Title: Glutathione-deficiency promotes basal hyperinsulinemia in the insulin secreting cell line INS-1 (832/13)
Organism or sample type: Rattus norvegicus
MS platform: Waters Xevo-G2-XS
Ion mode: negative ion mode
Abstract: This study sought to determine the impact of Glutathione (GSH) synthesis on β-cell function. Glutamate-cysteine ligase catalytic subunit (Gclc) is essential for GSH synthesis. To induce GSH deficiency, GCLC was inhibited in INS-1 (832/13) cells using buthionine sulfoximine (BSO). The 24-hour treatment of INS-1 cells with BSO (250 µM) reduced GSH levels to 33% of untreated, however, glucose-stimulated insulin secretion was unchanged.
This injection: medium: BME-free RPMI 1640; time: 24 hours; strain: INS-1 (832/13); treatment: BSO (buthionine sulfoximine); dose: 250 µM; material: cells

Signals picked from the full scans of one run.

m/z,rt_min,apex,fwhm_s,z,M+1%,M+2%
437.119,4.37,1.5e4,3,-,-,-
1010.757,4.37,1.5e4,3,1,22,76
944.806,4.37,1.4e4,3,1,19,16
440.903,4.37,1.3e4,4,-,-,-
1082.719,4.37,1.2e4,4,1,21,32
916.765,4.37,1.1e4,4,-,-,-
538.880,4.37,1.1e4,4,-,-,-
818.789,4.37,1.1e4,4,-,-,-
930.790,4.37,1.0e4,3,-,-,-
1014.741,4.37,1.0e4,4,-,-,-
622.835,4.37,9.8e3,6,-,-,-
720.813,4.37,9.4e3,5,-,-,-
1108.733,4.37,9.3e3,3,1,30,101
1028.767,4.37,9.0e3,3,-,-,-
342.926,4.37,8.9e3,5,-,-,-
1042.788,4.37,8.8e3,3,1,31,25
1180.693,4.37,8.7e3,4,1,30,39
1112.718,4.37,8.6e3,3,1,28,76
451.412,4.37,8.2e3,3,-,-,-
702.809,4.37,7.9e3,6,-,-,-
1074.754,4.37,7.7e3,4,1,31,91
1126.749,4.37,7.2e3,3,-,-,-
1140.763,4.37,6.9e3,3,1,24,30
1166.680,4.37,6.8e3,5,-,-,-
1016.737,4.37,6.8e3,4,-,-,-
453.137,4.37,6.5e3,3,-,-,-
633.117,4.37,5.8e3,3,-,-,-
606.858,4.37,5.7e3,6,-,-,-
745.129,4.37,5.6e3,2,-,-,-
257.967,4.37,5.6e3,3,-,-,-
1000.723,4.37,5.1e3,5,-,-,-
902.748,4.37,4.9e3,6,-,-,-
898.765,4.37,4.8e3,5,-,-,-
324.914,4.38,8.1e4,6,-,-,-
422.891,4.38,6.7e4,6,-,-,-
424.888,4.38,1.7e4,6,1,10,-
326.911,4.38,1.5e4,7,-,-,-
1050.694,4.38,9.7e3,7,-,-,-
1172.731,4.38,7.2e3,4,1,40,94
1158.718,4.38,7.0e3,4,1,30,90
1148.673,4.38,7.0e3,6,1,29,-
800.783,4.38,5.8e3,5,-,-,-
1062.738,4.38,5.6e3,5,-,-,-
310.900,4.38,5.5e3,3,-,-,-
833.887,4.38,1.0e4,3,1,32,64
819.869,4.38,6.3e3,3,-,-,-
637.929,4.39,3.2e4,3,1,16,38
735.906,4.39,2.8e4,3,1,19,50
623.914,4.39,1.4e4,3,-,-,-
721.890,4.39,1.3e4,3,-,-,-
539.950,4.40,7.9e4,3,1,12,31
343.998,4.40,2.5e4,3,1,11,21
723.890,4.40,6.4e3,3,-,-,-
427.959,4.40,2.7e4,3,-,-,-
248.018,4.40,2.6e4,3,1,8,-
525.935,4.40,2.5e4,3,1,14,33
429.958,4.40,7.0e3,4,-,-,-
329.982,4.40,6.6e3,4,-,-,-
625.908,4.40,5.4e3,3,-,-,-
971.796,4.40,5.4e3,3,-,-,-
247.023,4.41,1.9e4,3,-,-,-
530.999,4.41,5.8e3,3,-,-,-
238.992,4.41,5.0e3,10,-,-,-
531.004,4.41,7.0e3,3,-,-,-
628.980,4.41,5.3e3,3,-,-,-
230.047,4.43,8.8e3,3,-,-,-
340.067,4.43,5.4e3,3,-,-,-
251.071,4.43,1.6e4,6,-,-,-
319.087,4.43,1.5e4,2,-,-,-
299.137,4.43,9.6e3,3,1,15,-
232.004,4.44,7.7e4,4,1,7,10
168.032,4.44,6.3e3,3,-,-,-
319.080,4.45,1.4e4,3,-,-,-
216.031,4.45,9.2e3,3,-,-,-
355.117,4.46,8.7e3,3,1,15,19
201.025,4.47,1.8e4,16,-,-,-
248.993,4.48,1.7e4,3,-,-,-
181.995,4.48,1.5e4,6,1,8,10
139.984,4.48,1.4e4,5,-,-,-
221.976,4.49,7.3e3,5,-,-,-
281.106,4.49,5.6e3,7,-,-,-
302.037,4.51,2.3e4,5,1,25,10
212.223,4.51,1.4e4,28,-,-,-
255.232,4.51,6.8e3,13,-,-,-
190.036,4.51,7.7e3,7,-,-,-
214.071,4.52,1.6e4,15,-,-,-
262.091,4.53,7.9e3,3,-,-,-
329.136,4.53,7.5e3,5,-,-,-
209.093,4.53,7.3e3,5,-,-,-
172.957,4.53,6.5e3,10,1,14,12
180.115,4.54,5.1e3,3,-,-,-
179.054,4.57,7.0e3,4,-,-,-
181.070,4.57,6.2e3,3,-,-,-
323.042,4.57,5.9e3,2,-,-,-
383.063,4.57,2.2e4,2,1,15,-
307.084,4.57,2.0e4,3,1,13,-
277.073,4.57,8.2e3,3,-,-,-
375.141,4.57,5.0e3,2,-,-,-
366.109,4.58,7.5e4,3,-,-,-
215.033,4.58,4.8e4,4,1,6,30
